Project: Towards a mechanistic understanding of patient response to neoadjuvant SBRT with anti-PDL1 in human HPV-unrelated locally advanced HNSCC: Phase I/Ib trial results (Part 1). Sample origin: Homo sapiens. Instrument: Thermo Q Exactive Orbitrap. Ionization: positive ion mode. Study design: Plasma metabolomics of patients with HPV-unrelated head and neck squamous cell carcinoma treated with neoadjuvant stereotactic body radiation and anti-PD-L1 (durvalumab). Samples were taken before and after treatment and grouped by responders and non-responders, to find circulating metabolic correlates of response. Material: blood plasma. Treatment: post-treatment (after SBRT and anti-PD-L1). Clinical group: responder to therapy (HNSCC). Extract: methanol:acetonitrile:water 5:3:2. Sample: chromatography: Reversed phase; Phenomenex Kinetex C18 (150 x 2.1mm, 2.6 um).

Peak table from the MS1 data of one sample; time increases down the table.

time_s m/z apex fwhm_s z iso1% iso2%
118 129.091 1.2e5 3 - - -
118 733.556 1.1e5 9 - - -
118 125.000 1.0e5 10 - - -
118 800.615 9.8e4 14 1 55 -
118 914.559 9.6e4 4 1 53 -
118 744.553 9.2e4 10 - - -
118 470.332 8.9e4 2 - - -
118 255.206 8.9e4 3 - - -
118 519.243 8.8e4 3 - - -
118 275.148 8.8e4 3 - - -
118 177.091 8.1e4 2 - - -
118 514.358 8.1e4 2 - - -
118 742.573 7.8e4 5 - - -
118 426.306 7.6e4 2 - - -
118 227.200 7.4e4 2 - - -
118 256.190 7.3e4 2 - - -
118 534.295 7.0e4 2 - - -
118 646.414 6.7e4 4 - - -
118 558.384 6.6e4 3 - - -
118 133.101 6.6e4 3 - - -
118 193.122 6.6e4 3 - - -
118 223.096 6.1e4 3 - - -
118 511.358 5.8e4 3 - - -
118 450.321 5.6e4 3 - - -
118 213.142 5.5e4 8 - - -
118 772.583 5.4e4 9 - - -
118 432.310 5.3e4 3 - - -
118 769.592 5.1e4 6 - - -
118 181.086 4.9e4 2 - - -
118 602.410 4.8e4 2 - - -
118 392.227 4.3e4 2 - - -
118 345.190 3.9e4 2 - - -
118 480.308 3.8e4 7 - - -
118 272.258 3.7e4 3 - - -
118 594.311 3.7e4 3 - - -
118 297.167 3.7e4 2 - - -
118 255.159 3.6e4 2 - - -
118 150.128 3.6e4 5 - - -
118 149.071 3.1e4 5 - - -
118 369.351 2.8e4 2 - - -
118 815.691 2.7e4 6 - - -
118 285.290 2.5e4 1 - - -
118 81.071 2.1e4 4 - - -
119 482.360 1.4e5 6 1 28 -
119 766.573 1.2e5 8 - - -
119 82.638 9.8e4 4 - - -
119 796.583 6.2e4 8 - - -
119 227.164 6.2e4 2 - - -
119 566.322 5.5e4 4 - - -
119 251.127 5.0e4 4 - - -
119 166.026 4.3e4 6 - - -
119 217.122 3.9e4 5 - - -
119 213.148 3.4e4 3 - - -
119 405.282 3.0e4 2 - - -
119 833.587 2.8e4 4 - - -
120 323.016 8.5e4 3 - - -
120 795.607 4.2e4 11 - - -
120 529.264 4.0e4 4 - - -
120 183.149 3.2e4 4 - - -
120 327.216 2.5e4 4 - - -
120 115.076 2.3e4 2 - - -
120 331.247 2.7e5 2 1 17 -
120 732.553 2.4e5 8 - - -
120 569.256 2.0e5 3 1 31 -
120 546.353 1.8e5 5 1 36 -
120 321.019 1.4e5 3 - - -
120 789.615 1.4e5 10 - - -
120 156.138 1.4e5 2 - - -
120 763.594 1.4e5 10 - - -
120 781.555 1.4e5 11 - - -
120 344.279 9.5e4 3 1 32 -
120 776.606 8.7e4 6 - - -
120 322.186 6.4e4 3 - - -
120 368.279 6.0e4 2 - - -
120 494.295 5.3e4 2 - - -
120 356.279 5.1e4 3 - - -
120 746.603 5.0e4 6 1 51 -
120 572.399 5.0e4 2 - - -
120 746.567 5.0e4 8 - - -
120 770.566 4.7e4 4 - - -
120 616.426 3.7e4 2 - - -
120 660.451 3.6e4 2 - - -
120 155.143 3.3e4 3 - - -
120 344.289 3.0e4 4 - - -
120 277.201 3.0e4 3 - - -
120 813.617 2.9e4 4 1 80 -
120 144.138 2.8e4 2 - - -
120 299.110 2.4e4 3 - - -
120 270.206 2.2e4 3 - - -
120 322.259 2.1e4 5 - - -
120 277.216 2.0e4 4 - - -
120 800.580 1.7e4 2 - - -
120 295.226 2.0e5 2 1 19 -
120 230.248 1.4e5 4 - - -
120 214.180 8.2e4 4 - - -
120 163.112 7.1e4 2 - - -
120 420.258 7.1e4 3 - - -
120 181.122 6.6e4 2 - - -
120 767.576 5.4e4 9 - - -
120 82.639 4.6e4 5 - - -
120 197.165 4.5e4 3 - - -
120 203.091 4.2e4 3 - - -
120 199.169 3.7e4 2 - - -
120 528.374 3.7e4 2 - - -
120 185.117 3.4e4 3 - - -
120 237.872 2.9e4 4 - - -
120 99.045 2.6e4 1 - - -
120 299.258 2.2e4 4 - - -
120 348.274 2.2e4 1 - - -
120 707.540 2.2e4 5 - - -
120 242.284 2.2e4 3 - - -
121 469.240 3.0e5 4 1 26 -
121 429.248 2.2e5 2 - - -
121 811.603 1.0e5 9 - - -
121 478.328 8.7e4 2 - - -
121 277.128 7.1e4 4 - - -
121 163.075 3.6e4 4 - - -
121 745.556 3.4e4 10 - - -
121 221.153 3.3e4 3 - - -
121 423.288 3.2e4 3 - - -
121 942.588 3.0e4 2 - - -
121 338.341 2.7e4 2 - - -
121 214.253 2.6e4 3 - - -
121 136.022 2.2e4 4 - - -
122 622.342 2.1e5 4 1 38 8
122 620.363 2.1e5 2 1 42 -
122 403.232 1.3e5 1 - - -
122 254.247 1.0e5 4 - - -
122 228.268 1.0e5 3 1 13 -
122 526.293 9.9e4 6 1 36 -
122 736.575 9.9e4 12 1 22 -
122 83.082 9.8e4 6 - - -
122 794.604 9.4e4 11 - - -
122 627.298 7.8e4 3 1 26 -
122 454.292 7.5e4 6 1 22 -
122 801.618 6.1e4 5 - - -
122 191.164 5.9e4 2 - - -
122 83.041 5.9e4 3 - - -
122 832.583 5.8e4 10 - - -
122 587.306 5.7e4 3 1 36 -
122 217.104 5.5e4 6 - - -
122 792.589 5.4e4 8 1 37 -
122 430.251 5.3e4 4 - - -
122 353.229 5.2e4 2 - - -
122 449.264 5.0e4 3 - - -
122 613.261 4.9e4 2 - - -
122 557.295 4.9e4 3 - - -
122 330.246 4.0e4 3 - - -
122 605.316 4.0e4 2 - - -
122 440.321 3.8e4 2 - - -
122 747.572 3.7e4 3 - - -
122 485.214 3.5e4 3 - - -
122 241.216 2.6e4 3 - - -
122 434.303 2.6e4 2 - - -
122 193.159 2.5e4 3 - - -
122 207.033 2.2e4 1 - - -
122 293.211 2.0e4 3 - - -
122 800.671 1.7e4 2 - - -
122 522.325 1.6e4 3 - - -
122 370.295 1.3e5 4 1 23 -
122 224.062 1.0e5 3 - - -
122 264.090 8.4e4 2 - - -
122 213.146 2.8e4 2 - - -
122 771.571 1.9e4 3 - - -
123 269.258 1.4e5 4 1 17 -
123 232.154 6.2e4 2 - - -
123 109.065 4.0e4 4 - - -
123 233.111 3.9e4 2 - - -
123 750.390 3.3e4 3 - - -
123 354.318 1.9e4 4 - - -
123 733.363 1.6e4 3 - - -
123 207.138 1.6e4 3 - - -
123 724.526 1.5e4 4 - - -
123 225.043 1.5e4 3 - - -
123 768.552 1.4e4 6 - - -
123 777.609 1.4e4 4 - - -
123 794.566 1.2e4 4 - - -
123 273.253 1.6e4 2 - - -
123 691.565 9.1e3 4 - - -
124 294.227 1.1e4 3 - - -
124 180.102 1.3e4 3 - - -
124 357.278 1.3e4 2 - - -
124 800.579 7.7e3 3 - - -
124 770.598 7.0e3 2 - - -
125 450.321 2.2e5 2 1 27 4
125 279.093 1.6e5 4 1 21 -
125 655.329 1.4e5 2 1 33 10
125 678.405 1.0e5 2 1 39 10
125 615.337 8.2e4 2 1 32 -
125 432.310 7.9e4 2 1 30 -
125 268.263 6.1e4 5 1 23 -
125 146.117 5.7e4 2 - - -
125 633.347 5.1e4 2 1 36 -
125 251.128 3.6e4 2 - - -
125 414.300 3.6e4 4 - - -
125 302.305 3.5e4 3 - - -
125 131.534 3.3e4 2 - - -
125 329.316 3.3e4 2 - - -
125 177.164 3.3e4 3 - - -
125 83.487 3.3e4 3 - - -
